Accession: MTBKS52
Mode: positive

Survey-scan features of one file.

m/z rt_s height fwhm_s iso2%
128.953 591 6.5e1 17 -
137.968 591 6.1e0 6 -
108.019 591 2.0e0 5 -
112.962 591 1.3e1 4 -
176.981 591 7.1e0 7 -
254.937 591 4.1e0 5 -
140.994 592 1.6e1 7 -
127.968 592 9.1e0 4 -
149.034 592 8.1e0 4 -
947.587 593 3.0e0 6 -
102.041 593 3.0e0 5 -
139.988 593 3.0e1 10 -
111.086 593 2.0e0 5 -
110.528 594 8.2e0 3 -
100.004 594 8.1e0 6 -
229.139 594 4.1e0 4 -
155.992 595 4.1e0 5 -
398.840 595 2.0e0 3 -
112.962 595 1.5e1 6 -
169.978 595 1.4e1 4 -
100.509 596 2.7e1 13 -
143.970 596 2.4e1 8 -
155.004 596 2.3e1 6 -
114.969 596 9.6e0 3 -
130.971 597 6.8e1 7 -
110.020 597 4.2e1 9 -
114.140 597 3.0e0 5 -
111.982 598 2.8e1 4 -
144.990 598 1.2e1 6 -
109.022 598 5.1e0 4 -
146.984 599 7.1e0 6 -
435.247 599 2.0e0 4 -
112.017 599 8.5e1 25 -
130.016 599 5.1e0 7 -
101.502 599 4.6e0 4 -
154.988 600 1.5e1 4 -
153.018 600 5.1e0 3 -
246.861 602 3.0e0 3 -
111.524 602 2.3e1 8 -
112.958 604 1.6e1 6 -
125.975 604 6.1e0 5 -
101.007 604 4.1e0 4 -
112.018 604 7.5e1 5 -
437.196 604 2.1e1 4 -
141.000 604 1.4e1 4 -
137.991 604 8.1e0 4 -
112.517 605 1.2e1 7 -
103.951 605 4.1e0 4 -
186.968 606 5.4e1 10 -
110.019 606 4.7e1 39 -
100.510 606 3.2e1 11 -
130.967 606 4.6e1 4 -
415.214 606 3.0e1 6 -
111.984 606 2.9e1 6 -
102.089 606 6.1e0 4 -
122.962 606 3.0e0 3 -
112.521 607 1.3e1 6 -
138.989 607 4.1e0 5 -
117.975 607 9.5e0 5 -
112.962 608 1.6e1 7 -
130.971 609 6.0e1 16 -
111.521 610 2.4e1 3 -
260.891 610 4.1e0 4 -
142.967 610 1.0e1 9 -
112.017 612 8.2e1 17 -
159.967 612 1.7e1 6 -
100.020 612 1.6e1 3 -
137.971 612 7.9e0 4 -
111.525 613 2.7e1 3 -
135.120 613 1.8e1 5 -
121.110 613 5.1e0 5 -
201.013 614 8.1e0 5 -
346.298 614 6.9e1 6 -
701.373 614 3.8e1 4 -
662.414 615 7.8e0 3 -
100.508 615 2.7e1 13 -
143.972 615 2.0e1 4 -
661.365 615 1.7e1 6 -
367.158 616 8.9e1 4 -
498.312 616 5.1e1 3 -
677.386 616 5.9e1 3 -
111.522 616 2.6e1 6 -
570.244 616 1.3e1 4 -
140.954 616 7.1e0 3 -
742.323 616 4.3e0 4 -
125.957 616 3.0e0 3 -
128.953 617 6.1e1 6 -
113.019 617 2.0e1 4 -
171.154 617 5.1e0 4 -
261.230 617 7.8e1 7 -
366.147 617 6.3e1 4 -
704.847 617 2.7e1 6 -
390.319 617 2.1e1 5 -
568.252 618 2.1e1 4 -
285.136 618 1.9e1 4 -
1376.727 618 8.0e0 6 -
186.965 618 5.8e1 9 -
768.260 618 9.1e0 5 -
115.967 620 2.6e1 7 -
633.309 620 1.4e1 4 -
